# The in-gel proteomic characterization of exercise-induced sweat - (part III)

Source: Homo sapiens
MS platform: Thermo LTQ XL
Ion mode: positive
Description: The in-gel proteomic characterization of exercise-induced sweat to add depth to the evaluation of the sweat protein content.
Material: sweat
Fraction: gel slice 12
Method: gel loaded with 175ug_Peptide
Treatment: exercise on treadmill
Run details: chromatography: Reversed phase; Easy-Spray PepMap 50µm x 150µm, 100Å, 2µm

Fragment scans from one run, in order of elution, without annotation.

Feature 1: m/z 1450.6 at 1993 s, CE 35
610.4; I=24
679.3; I=28
697.4; I=27
901.4; I=22
958.6; I=46
1027.6; I=28
1045.5; I=35
1132.7; I=22
1336.3; I=56
1336.9; I=45
1372.6; I=29
1384.5; I=21
1390.6; I=44
1396.8; I=38
1402.6; I=136
1408.6; I=37
1414.1; I=29
1414.7; I=177
1415.6; I=196
1420.6; I=279
1432.6; I=1000
1433.7; I=275

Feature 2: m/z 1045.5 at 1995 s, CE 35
553.4; I=43
593.2; I=38
601.3; I=40
619.4; I=64
679.3; I=44
680.5; I=82
730.4; I=43
748.3; I=65
766.5; I=65
844.3; I=41
901.5; I=104
985.4; I=63
997.5; I=182
998.7; I=44
1009.3; I=268
1010.4; I=226
1011.4; I=54
1014.5; I=57
1015.6; I=463
1026.8; I=274
1027.5; I=1000
1028.6; I=397

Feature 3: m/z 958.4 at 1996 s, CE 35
514.1; I=93
532.3; I=59
593.3; I=41
610.5; I=68
661.4; I=85
679.3; I=105
680.5; I=49
697.4; I=78
766.4; I=52
843.8; I=48
844.5; I=43
910.4; I=180
911.7; I=48
921.7; I=39
922.7; I=171
923.6; I=129
924.6; I=45
928.4; I=198
938.4; I=48
939.9; I=349
940.7; I=1000
941.6; I=597

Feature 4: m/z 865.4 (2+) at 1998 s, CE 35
750.9; I=155
784.9; I=97
826.6; I=110
828.5; I=231
829.5; I=170
832.8; I=400
833.5; I=187
835.5; I=140
837.6; I=115
841.4; I=146
842.2; I=240
844.2; I=109
846.4; I=504
847.3; I=986
848.0; I=549
848.6; I=155
850.7; I=683
856.1; I=161
856.7; I=1000
1094.5; I=133
1537.7; I=105
1573.7; I=134

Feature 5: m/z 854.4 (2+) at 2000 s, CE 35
558.3; I=226
610.4; I=267
645.4; I=156
697.3; I=759
725.8; I=254
732.3; I=121
782.4; I=233
835.8; I=245
836.6; I=585
844.5; I=180
901.6; I=280
958.6; I=599
959.5; I=129
993.5; I=171
1045.6; I=604
1080.5; I=137
1132.6; I=1000
1133.5; I=190
1279.6; I=192
1336.6; I=147
1393.7; I=123
1450.7; I=129

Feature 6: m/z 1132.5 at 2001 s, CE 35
593.4; I=44
670.4; I=41
706.0; I=42
884.4; I=41
941.6; I=38
958.5; I=129
1003.3; I=39
1027.6; I=50
1054.6; I=47
1066.5; I=47
1067.5; I=108
1079.8; I=46
1084.7; I=219
1090.2; I=47
1096.5; I=232
1097.5; I=154
1098.6; I=38
1101.9; I=76
1102.6; I=357
1114.0; I=212
1114.7; I=1000
1115.7; I=297

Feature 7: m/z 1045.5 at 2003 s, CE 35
496.3; I=50
601.3; I=42
610.3; I=66
619.3; I=55
662.3; I=46
697.4; I=44
748.4; I=48
901.5; I=101
930.8; I=36
984.7; I=42
992.5; I=50
997.7; I=130
1001.6; I=44
1008.9; I=84
1009.7; I=174
1010.6; I=156
1011.4; I=43
1014.4; I=38
1015.5; I=360
1026.2; I=63
1027.5; I=1000
1028.5; I=275

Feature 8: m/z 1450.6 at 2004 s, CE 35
610.5; I=37
697.4; I=31
823.5; I=42
901.6; I=35
958.4; I=43
1006.3; I=34
1045.6; I=91
1132.6; I=32
1240.5; I=37
1336.6; I=78
1384.7; I=64
1389.6; I=36
1390.8; I=44
1402.6; I=141
1406.7; I=47
1414.6; I=173
1415.8; I=129
1420.1; I=39
1420.7; I=255
1432.1; I=166
1432.7; I=1000
1433.7; I=426

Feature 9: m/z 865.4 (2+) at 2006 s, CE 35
751.0; I=99
751.8; I=101
819.0; I=102
819.8; I=83
826.8; I=111
827.9; I=120
829.4; I=122
832.8; I=181
833.7; I=142
835.1; I=129
838.5; I=78
841.6; I=299
842.5; I=138
844.2; I=94
846.4; I=95
847.3; I=568
847.9; I=567
848.6; I=214
849.9; I=100
850.7; I=532
856.7; I=1000
857.6; I=206

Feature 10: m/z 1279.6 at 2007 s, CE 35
488.1; I=46
941.5; I=43
958.5; I=48
1045.6; I=138
1057.7; I=54
1132.3; I=53
1213.7; I=104
1214.8; I=50
1224.0; I=55
1225.6; I=56
1231.7; I=172
1235.8; I=43
1237.5; I=44
1243.7; I=163
1244.8; I=55
1246.2; I=38
1247.3; I=60
1249.7; I=132
1257.4; I=51
1260.3; I=106
1261.5; I=1000
1262.5; I=169

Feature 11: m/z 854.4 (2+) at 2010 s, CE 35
553.4; I=154
558.4; I=270
610.3; I=392
645.3; I=139
696.8; I=108
697.5; I=492
725.9; I=172
782.5; I=399
835.1; I=133
836.3; I=554
837.0; I=157
844.6; I=166
901.5; I=330
958.5; I=467
993.5; I=164
1045.5; I=523
1046.6; I=115
1132.5; I=1000
1133.6; I=211
1279.6; I=188
1336.7; I=224
1393.7; I=150

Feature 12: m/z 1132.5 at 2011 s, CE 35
610.3; I=42
637.2; I=36
853.4; I=40
901.5; I=55
941.6; I=82
958.5; I=70
1003.4; I=43
1037.6; I=42
1066.8; I=41
1067.7; I=82
1072.4; I=39
1084.6; I=202
1085.5; I=53
1090.2; I=51
1096.6; I=176
1097.6; I=125
1101.9; I=56
1102.5; I=326
1110.6; I=45
1113.8; I=167
1114.6; I=1000
1115.6; I=201

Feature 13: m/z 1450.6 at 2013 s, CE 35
823.5; I=38
919.6; I=33
958.5; I=91
1024.4; I=33
1045.6; I=32
1114.4; I=33
1132.8; I=40
1171.5; I=37
1336.2; I=71
1336.9; I=32
1372.7; I=34
1397.7; I=75
1402.7; I=200
1414.6; I=291
1415.5; I=278
1416.3; I=51
1420.2; I=121
1420.8; I=288
1431.4; I=36
1432.1; I=68
1432.7; I=1000
1433.9; I=436

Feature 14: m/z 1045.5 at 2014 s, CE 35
418.2; I=28
601.2; I=28
679.3; I=29
748.2; I=60
882.4; I=38
884.6; I=42
901.6; I=43
912.5; I=34
974.7; I=33
997.3; I=99
998.8; I=27
1000.8; I=33
1002.4; I=31
1003.9; I=31
1009.4; I=176
1010.6; I=89
1014.5; I=114
1015.7; I=260
1023.2; I=35
1026.4; I=125
1027.5; I=1000
1028.6; I=251

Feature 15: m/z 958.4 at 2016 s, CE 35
610.4; I=54
661.4; I=57
679.2; I=84
697.4; I=61
730.5; I=42
843.5; I=98
844.5; I=58
898.6; I=44
910.3; I=101
911.8; I=76
912.8; I=47
914.8; I=48
922.3; I=209
923.4; I=174
928.4; I=125
937.1; I=56
938.0; I=62
939.4; I=183
940.5; I=1000
941.6; I=630
942.9; I=62
946.5; I=46

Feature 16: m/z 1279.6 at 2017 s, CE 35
436.1; I=57
619.3; I=52
683.7; I=60
730.2; I=59
958.5; I=131
1170.6; I=51
1205.1; I=119
1207.0; I=55
1231.8; I=94
1235.1; I=69
1241.4; I=68
1243.5; I=145
1244.8; I=103
1248.3; I=182
1249.5; I=207
1250.3; I=77
1253.2; I=58
1256.8; I=110
1259.7; I=82
1260.7; I=350
1261.6; I=1000
1262.6; I=294

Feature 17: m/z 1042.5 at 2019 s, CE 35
882.6; I=50
910.5; I=37
928.5; I=36
953.6; I=31
1023.7; I=20
1025.5; I=1000

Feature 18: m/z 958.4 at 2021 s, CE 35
661.4; I=78
697.3; I=71
842.9; I=51
843.8; I=113
865.0; I=65
871.3; I=57
887.3; I=52
896.8; I=53
898.5; I=52
910.3; I=215
911.4; I=65
919.8; I=68
921.9; I=89
923.1; I=285
924.1; I=88
926.3; I=68
928.5; I=222
936.4; I=72
937.6; I=56
939.9; I=533
940.6; I=1000
941.5; I=707

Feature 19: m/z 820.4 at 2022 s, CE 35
389.1; I=318
443.1; I=83
488.2; I=241
571.2; I=183
575.2; I=211
670.4; I=1000
683.9; I=65
688.3; I=431
705.9; I=195
725.8; I=67
760.8; I=128
773.8; I=76
775.7; I=81
783.9; I=126
785.2; I=98
790.7; I=66
800.1; I=83
801.2; I=105
801.9; I=490
802.7; I=331
803.6; I=325
810.9; I=62

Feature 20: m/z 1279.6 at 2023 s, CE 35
1000.3; I=68
1018.8; I=101
1041.7; I=72
1069.3; I=65
1194.5; I=62
1197.8; I=75
1198.6; I=72
1214.6; I=72
1225.8; I=81
1226.7; I=61
1231.0; I=66
1231.8; I=106
1243.5; I=253
1244.6; I=78
1248.0; I=61
1248.9; I=115
1249.7; I=312
1251.9; I=102
1257.0; I=123
1260.9; I=178
1261.7; I=1000
1262.5; I=244

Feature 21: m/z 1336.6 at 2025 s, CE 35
610.2; I=120
640.5; I=119
645.4; I=96
679.5; I=104
941.6; I=121
1132.6; I=126
1221.8; I=98
1239.7; I=90
1258.6; I=158
1276.6; I=203
1282.5; I=89
1288.7; I=342
1289.5; I=106
1292.5; I=152
1300.5; I=396
1301.3; I=109
1301.9; I=270
1306.5; I=272
1307.7; I=99
1318.1; I=642
1318.7; I=1000
1319.5; I=554

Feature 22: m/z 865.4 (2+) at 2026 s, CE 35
742.5; I=99
750.4; I=137
751.2; I=156
818.7; I=170
820.7; I=112
826.4; I=140
828.3; I=195
829.2; I=186
832.9; I=284
835.6; I=120
836.8; I=107
841.7; I=338
843.9; I=136
844.9; I=138
846.6; I=710
847.6; I=1000
848.4; I=201
849.7; I=114
850.7; I=380
856.4; I=695
857.1; I=595
1527.6; I=97

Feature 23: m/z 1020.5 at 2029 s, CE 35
389.3; I=112
488.3; I=118
560.3; I=30
571.3; I=95
575.3; I=38
670.3; I=557
688.5; I=205
739.3; I=149
757.3; I=101
775.3; I=51
802.7; I=32
803.5; I=80
820.4; I=1000
834.7; I=29
835.6; I=27
851.8; I=38
852.4; I=362
870.4; I=224
888.5; I=94
985.5; I=47
1002.3; I=80
1003.4; I=106

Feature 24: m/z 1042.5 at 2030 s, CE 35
882.6; I=66
910.6; I=43
927.5; I=23
928.6; I=59
953.6; I=49
1007.6; I=27
1012.4; I=34
1023.7; I=31
1025.0; I=218
1025.6; I=1000

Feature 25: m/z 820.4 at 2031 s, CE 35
389.2; I=352
442.9; I=82
488.2; I=265
571.1; I=277
575.5; I=139
670.4; I=1000
683.9; I=102
688.3; I=538
705.9; I=298
774.0; I=122
775.8; I=99
776.9; I=88
781.7; I=111
784.1; I=231
785.1; I=99
789.7; I=192
791.1; I=114
797.0; I=86
801.8; I=842
802.6; I=351
803.3; I=565
805.5; I=91

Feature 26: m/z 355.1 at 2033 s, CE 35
261.0; I=63
262.9; I=39
267.1; I=1000
284.9; I=116
310.2; I=52
311.0; I=71
312.0; I=30
313.9; I=49
319.1; I=53
326.3; I=36
327.2; I=41
334.9; I=44
336.9; I=709
338.1; I=85
339.0; I=49
355.2; I=24

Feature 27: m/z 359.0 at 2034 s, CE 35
231.0; I=33
233.1; I=23
264.9; I=75
269.6; I=30
270.3; I=32
270.9; I=33
273.8; I=23
287.0; I=24
313.0; I=44
314.2; I=43
315.0; I=72
318.0; I=63
323.0; I=45
324.2; I=32
327.1; I=35
331.1; I=42
338.4; I=27
339.2; I=43
340.4; I=313
341.1; I=1000
342.1; I=91
359.0; I=114

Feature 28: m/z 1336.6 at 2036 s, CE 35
499.4; I=74
688.5; I=69
697.3; I=76
1044.2; I=109
1072.7; I=74
1090.4; I=161
1208.5; I=104
1250.5; I=113
1265.5; I=71
1276.7; I=106
1287.9; I=77
1288.9; I=70
1298.7; I=107
1300.7; I=183
1301.6; I=333
1306.2; I=90
1306.8; I=211
1312.9; I=85
1317.7; I=153
1318.6; I=1000
1319.6; I=226
1320.8; I=70

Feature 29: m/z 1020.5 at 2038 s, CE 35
389.1; I=92
460.1; I=30
488.3; I=88
557.2; I=34
571.2; I=95
575.2; I=36
670.3; I=632
688.4; I=210
739.2; I=183
757.4; I=139
775.4; I=67
802.5; I=47
803.5; I=75
820.5; I=1000
852.3; I=444
870.4; I=310
888.5; I=93
905.9; I=55
985.6; I=41
1001.5; I=81
1002.5; I=140
1003.4; I=94

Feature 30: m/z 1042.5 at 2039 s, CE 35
882.6; I=65
910.4; I=46
927.6; I=25
928.4; I=45
953.7; I=29
1023.9; I=66
1025.5; I=1000

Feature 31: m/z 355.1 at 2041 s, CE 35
227.1; I=21
232.7; I=23
260.9; I=51
267.1; I=1000
283.3; I=24
284.4; I=39
285.1; I=153
294.8; I=32
297.1; I=22
309.2; I=42
310.3; I=40
311.0; I=70
314.0; I=43
318.9; I=45
326.0; I=47
327.1; I=50
335.1; I=56
336.2; I=87
337.0; I=649
338.0; I=100
339.1; I=71
354.8; I=55

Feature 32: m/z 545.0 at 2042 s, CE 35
183.9; I=51
356.0; I=1000
384.0; I=315
385.9; I=52
430.2; I=49
431.2; I=70
450.4; I=55
451.1; I=76
482.2; I=43
499.1; I=52
500.1; I=42
501.1; I=130
508.3; I=60
509.0; I=102
517.2; I=56
525.0; I=76
526.4; I=448
527.2; I=529
528.3; I=54
530.0; I=91
536.0; I=56
544.8; I=56

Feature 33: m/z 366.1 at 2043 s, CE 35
126.0; I=53
138.1; I=174
168.0; I=201
186.0; I=153
204.1; I=502
294.0; I=56
307.1; I=52
319.9; I=86
320.8; I=54
322.0; I=122
323.0; I=160
324.1; I=46
325.0; I=163
330.1; I=47
331.1; I=54
337.5; I=89
345.3; I=47
346.3; I=58
347.3; I=324
348.0; I=1000
349.0; I=296
365.9; I=94

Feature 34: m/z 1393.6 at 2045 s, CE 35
679.5; I=92
688.3; I=72
823.3; I=88
1278.0; I=59
1279.6; I=105
1315.2; I=55
1330.9; I=64
1340.9; I=75
1344.9; I=103
1345.9; I=142
1357.4; I=368
1358.7; I=132
1363.3; I=86
1364.0; I=108
1366.4; I=86
1369.8; I=61
1370.6; I=158
1371.6; I=112
1372.2; I=63
1374.9; I=111
1375.6; I=1000
1376.7; I=338

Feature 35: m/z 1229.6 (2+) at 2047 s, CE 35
692.5; I=128
891.6; I=81
993.6; I=66
1056.4; I=77
1073.5; I=302
1074.6; I=100
1080.5; I=133
1091.5; I=141
1181.6; I=410
1182.6; I=134
1211.5; I=113
1212.1; I=147
1280.7; I=74
1367.7; I=1000
1368.8; I=465
1466.8; I=124
1467.8; I=89
1567.8; I=396
1568.9; I=229
1666.8; I=74
1748.8; I=66
1955.2; I=68

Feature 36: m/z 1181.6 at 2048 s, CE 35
518.5; I=138
692.3; I=313
805.5; I=122
841.4; I=178
858.8; I=145
859.5; I=112
877.3; I=273
931.5; I=125
979.4; I=127
993.5; I=138
1035.6; I=169
1060.0; I=113
1066.8; I=112
1115.9; I=224
1137.7; I=359
1145.5; I=370
1146.5; I=153
1147.7; I=113
1158.0; I=162
1162.9; I=640
1163.7; I=1000
1164.7; I=286

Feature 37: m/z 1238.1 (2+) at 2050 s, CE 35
692.5; I=253
906.5; I=177
1071.8; I=182
1072.5; I=131
1080.6; I=217
1089.4; I=240
1107.6; I=521
1177.0; I=138
1178.6; I=144
1181.4; I=529
1182.6; I=246
1194.6; I=251
1196.4; I=259
1205.6; I=214
1210.0; I=128
1219.4; I=618
1220.2; I=303
1275.7; I=145
1367.8; I=1000
1368.8; I=284
1567.8; I=297
1568.8; I=234

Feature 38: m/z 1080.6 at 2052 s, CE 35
518.7; I=125
605.6; I=148
662.9; I=107
692.3; I=254
741.7; I=111
776.4; I=123
829.4; I=106
881.2; I=91
965.8; I=109
1027.6; I=102
1033.8; I=301
1043.9; I=236
1044.8; I=185
1046.5; I=94
1050.4; I=154
1053.7; I=151
1055.6; I=233
1059.7; I=112
1060.5; I=108
1061.9; I=1000
1062.7; I=458
1063.5; I=197

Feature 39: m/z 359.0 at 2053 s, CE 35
265.1; I=37
270.2; I=27
297.1; I=33
302.9; I=25
312.3; I=25
313.2; I=36
314.8; I=90
317.1; I=25
318.0; I=33
323.0; I=41
330.3; I=24
331.3; I=24
339.3; I=73
340.9; I=1000
342.0; I=80
358.9; I=64

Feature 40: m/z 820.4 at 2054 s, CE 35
389.2; I=157
488.3; I=137
571.2; I=157
670.3; I=566
684.0; I=192
685.0; I=114
688.3; I=198
697.9; I=129
705.8; I=521
707.0; I=140
725.7; I=181
774.0; I=198
774.8; I=131
782.1; I=106
784.0; I=373
789.0; I=127
793.1; I=118
799.4; I=107
801.8; I=1000
802.7; I=960
803.6; I=272
808.1; I=130

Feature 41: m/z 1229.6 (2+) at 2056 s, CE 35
692.4; I=192
891.3; I=72
993.6; I=65
1056.5; I=108
1073.4; I=183
1074.5; I=193
1080.6; I=160
1091.4; I=170
1181.6; I=421
1182.7; I=134
1211.9; I=224
1212.7; I=73
1280.8; I=103
1281.6; I=64
1367.7; I=1000
1368.7; I=283
1466.6; I=144
1567.8; I=241
1568.7; I=254
1666.8; I=66
1748.9; I=64
1955.1; I=64

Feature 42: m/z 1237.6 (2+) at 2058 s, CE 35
889.3; I=245
1063.4; I=306
1071.3; I=335
1080.8; I=252
1089.6; I=495
1107.4; I=316
1172.8; I=627
1176.6; I=256
1181.5; I=455
1191.1; I=298
1205.5; I=378
1207.7; I=279
1218.6; I=517
1219.7; I=1000
1220.8; I=412
1222.1; I=238
1367.7; I=925
1567.7; I=484
1581.6; I=234
1667.0; I=242
1764.7; I=351
1985.1; I=316

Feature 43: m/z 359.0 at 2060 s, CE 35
175.1; I=24
212.2; I=24
265.0; I=35
268.0; I=27
269.1; I=40
270.0; I=44
271.0; I=23
287.1; I=38
288.1; I=23
297.1; I=33
315.0; I=63
318.0; I=63
323.2; I=52
327.0; I=37
330.6; I=23
331.3; I=43
336.1; I=22
339.1; I=76
340.4; I=312
341.1; I=1000
342.0; I=92
359.0; I=80

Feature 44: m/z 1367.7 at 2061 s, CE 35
639.9; I=122
675.1; I=123
692.3; I=128
906.5; I=97
1062.1; I=125
1181.3; I=164
1253.1; I=125
1316.0; I=187
1319.0; I=217
1320.6; I=99
1321.6; I=104
1324.9; I=194
1330.2; I=130
1331.1; I=127
1331.9; I=211
1334.0; I=193
1343.9; I=187
1345.9; I=294
1346.7; I=167
1347.6; I=136
1349.4; I=1000
1350.5; I=303

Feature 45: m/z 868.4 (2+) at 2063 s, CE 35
731.9; I=177
740.0; I=90
753.8; I=221
754.7; I=172
773.8; I=121
774.8; I=115
801.8; I=117
803.6; I=89
821.9; I=178
823.7; I=210
831.6; I=240
832.4; I=114
836.6; I=99
845.8; I=105
847.0; I=127
848.0; I=231
849.0; I=158
849.8; I=1000
850.6; I=334
852.8; I=98
1073.4; I=114
1160.5; I=112

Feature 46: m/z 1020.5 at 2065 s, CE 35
389.2; I=89
488.4; I=92
570.9; I=84
669.8; I=64
670.4; I=436
688.4; I=238
739.4; I=155
757.7; I=69
775.6; I=69
803.6; I=84
820.3; I=1000
852.4; I=354
870.4; I=214
888.5; I=105
905.5; I=69
906.5; I=55
978.3; I=39
984.3; I=56
985.5; I=39
1001.7; I=177
1002.6; I=208
1003.5; I=120

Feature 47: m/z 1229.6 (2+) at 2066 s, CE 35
692.5; I=209
993.5; I=116
1034.5; I=102
1056.5; I=122
1073.4; I=249
1074.4; I=117
1080.7; I=109
1081.7; I=73
1091.4; I=211
1181.6; I=360
1182.8; I=208
1211.7; I=253
1212.6; I=196
1280.5; I=109
1367.6; I=1000
1368.7; I=264
1466.8; I=97
1467.8; I=82
1567.8; I=392
1568.7; I=136
1748.7; I=109
1766.7; I=77

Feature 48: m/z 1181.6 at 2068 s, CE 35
496.5; I=98
505.4; I=134
659.4; I=151
660.5; I=105
692.5; I=103
708.5; I=97
841.3; I=134
876.9; I=104
980.9; I=117
1046.4; I=171
1064.2; I=167
1087.5; I=108
1115.5; I=341
1136.7; I=108
1137.6; I=229
1145.5; I=293
1146.9; I=161
1150.6; I=123
1151.9; I=118
1162.9; I=441
1163.6; I=1000
1164.5; I=291

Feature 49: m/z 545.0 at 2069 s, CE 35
184.1; I=60
355.4; I=76
356.1; I=1000
384.0; I=326
386.1; I=61
431.1; I=74
451.0; I=100
483.2; I=59
485.1; I=73
498.4; I=87
500.8; I=161
508.4; I=121
509.1; I=168
516.2; I=65
517.3; I=63
525.3; I=123
526.3; I=404
527.0; I=690
527.9; I=163
530.0; I=70
534.8; I=85
545.1; I=56

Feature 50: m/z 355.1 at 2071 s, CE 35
241.0; I=26
261.1; I=32
267.0; I=1000
269.0; I=28
284.9; I=112
293.2; I=25
294.6; I=21
296.7; I=29
309.2; I=53
310.9; I=100
312.1; I=26
313.9; I=40
318.8; I=43
325.1; I=29
326.9; I=85
335.0; I=30
336.5; I=292
337.1; I=519
338.2; I=68
339.2; I=46
354.9; I=68

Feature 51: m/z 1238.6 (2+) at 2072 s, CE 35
692.3; I=256
805.3; I=145
907.1; I=219
908.6; I=208
1025.7; I=165
1072.4; I=190
1089.5; I=268
1181.6; I=207
1182.7; I=219
1205.2; I=188
1206.1; I=138
1219.8; I=421
1220.9; I=310
1222.1; I=191
1367.8; I=1000
1368.8; I=484
1467.1; I=158
1567.7; I=385
1568.8; I=263
1730.5; I=174
1782.0; I=164
1955.2; I=158

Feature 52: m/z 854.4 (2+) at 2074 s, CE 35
558.5; I=158
610.6; I=295
697.4; I=462
717.9; I=142
725.9; I=195
731.9; I=127
739.9; I=169
782.5; I=247
817.7; I=240
827.2; I=129
835.3; I=319
836.2; I=1000
837.1; I=425
838.8; I=216
844.5; I=255
901.5; I=211
958.5; I=526
1045.5; I=406
1132.5; I=717
1133.7; I=203
1279.6; I=145
1336.6; I=169

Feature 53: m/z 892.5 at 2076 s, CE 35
389.3; I=100
488.2; I=90
557.0; I=64
575.3; I=92
656.4; I=369
673.6; I=62
674.4; I=114
706.3; I=1000
743.3; I=120
755.9; I=64
761.3; I=61
777.7; I=134
838.4; I=97
845.9; I=101
853.8; I=60
856.2; I=195
864.1; I=60
871.4; I=73
873.6; I=409
874.5; I=361
875.4; I=126
877.1; I=111

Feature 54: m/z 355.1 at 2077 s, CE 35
266.9; I=1000
268.0; I=33
269.0; I=34
283.1; I=28
285.0; I=86
295.0; I=50
309.1; I=32
310.4; I=51
311.1; I=84
312.0; I=37
314.0; I=38
318.9; I=57
326.2; I=38
327.1; I=68
331.8; I=31
335.1; I=50
336.3; I=277
337.0; I=727
338.0; I=173
339.0; I=38
346.1; I=30
355.0; I=49

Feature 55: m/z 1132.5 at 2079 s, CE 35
890.8; I=63
932.8; I=57
958.3; I=67
1027.6; I=53
1059.4; I=78
1067.4; I=67
1072.6; I=80
1084.1; I=61
1084.7; I=72
1086.0; I=52
1096.3; I=170
1097.5; I=144
1100.4; I=53
1101.7; I=171
1102.6; I=338
1103.6; I=53
1104.7; I=52
1105.6; I=157
1110.4; I=130
1113.5; I=342
1114.6; I=1000
1115.5; I=158

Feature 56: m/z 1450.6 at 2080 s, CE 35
487.4; I=65
658.4; I=77
951.8; I=58
958.7; I=93
1320.1; I=55
1321.6; I=58
1352.7; I=91
1362.3; I=73
1388.6; I=81
1402.3; I=84
1402.9; I=141
1407.0; I=65
1414.6; I=284
1415.8; I=122
1417.0; I=58
1420.7; I=292
1422.8; I=118
1426.9; I=61
1429.1; I=154
1431.8; I=261
1432.7; I=1000
1433.8; I=381

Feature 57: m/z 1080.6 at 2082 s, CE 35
759.9; I=76
776.5; I=116
829.3; I=77
830.4; I=78
851.3; I=79
881.5; I=78
957.6; I=81
991.9; I=66
1007.7; I=68
1027.5; I=71
1034.5; I=68
1044.6; I=171
1047.4; I=86
1048.1; I=109
1053.6; I=183
1057.9; I=86
1058.7; I=112
1059.5; I=123
1060.5; I=94
1061.6; I=812
1062.6; I=1000
1065.5; I=72

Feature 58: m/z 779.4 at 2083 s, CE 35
437.2; I=120
480.2; I=266
534.3; I=161
551.3; I=371
591.4; I=66
609.2; I=52
619.5; I=61
636.4; I=67
646.4; I=86
647.4; I=155
648.4; I=92
649.4; I=70
664.4; I=432
666.3; I=495
707.5; I=52
733.6; I=66
734.5; I=138
743.4; I=58
744.4; I=221
751.4; I=415
761.4; I=781
762.4; I=1000

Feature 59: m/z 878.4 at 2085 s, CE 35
480.3; I=53
551.2; I=111
579.3; I=65
650.4; I=66
651.4; I=61
664.4; I=106
666.4; I=60
692.4; I=86
741.4; I=51
747.4; I=51
748.4; I=57
749.5; I=58
761.4; I=147
763.5; I=84
765.3; I=548
779.5; I=128
833.5; I=165
842.6; I=54
843.4; I=159
850.4; I=620
860.5; I=875
861.5; I=1000

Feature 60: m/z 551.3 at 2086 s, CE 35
249.1; I=44
252.1; I=249
306.1; I=36
324.1; I=54
347.3; I=83
363.1; I=82
365.2; I=46
381.2; I=52
409.3; I=38
419.2; I=30
437.2; I=111
438.2; I=123
480.2; I=30
505.4; I=39
506.3; I=126
507.3; I=31
515.5; I=52
516.3; I=141
523.3; I=323
532.6; I=58
533.4; I=524
534.3; I=1000

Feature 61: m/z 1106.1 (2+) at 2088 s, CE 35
664.4; I=314
779.4; I=422
878.5; I=661
879.6; I=187
956.6; I=400
957.2; I=199
991.6; I=517
1088.7; I=640
1091.6; I=1000
1092.7; I=333
1220.6; I=626
1221.7; I=246
1333.7; I=907
1334.7; I=470
1420.7; I=183
1432.7; I=620
1433.7; I=333
1547.9; I=604
1548.8; I=633
1660.8; I=251
1809.0; I=238
1809.9; I=185

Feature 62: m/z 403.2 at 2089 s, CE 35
129.1; I=33
130.1; I=26
147.0; I=67
169.0; I=53
186.1; I=152
200.0; I=32
218.1; I=155
239.1; I=55
240.2; I=33
257.1; I=217
283.2; I=28
289.2; I=69
308.9; I=22
359.1; I=43
367.4; I=28
368.3; I=109
384.4; I=102
385.1; I=253
386.2; I=1000
387.0; I=71
388.0; I=26
402.9; I=20

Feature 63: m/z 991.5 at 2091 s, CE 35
551.3; I=124
664.4; I=144
692.6; I=82
761.4; I=116
764.3; I=90
777.7; I=99
779.3; I=86
805.4; I=107
859.8; I=88
860.5; I=196
861.5; I=90
862.5; I=97
876.6; I=132
877.8; I=110
878.5; I=1000
892.5; I=201
946.5; I=177
956.5; I=123
963.6; I=782
972.9; I=198
973.5; I=837
974.5; I=972
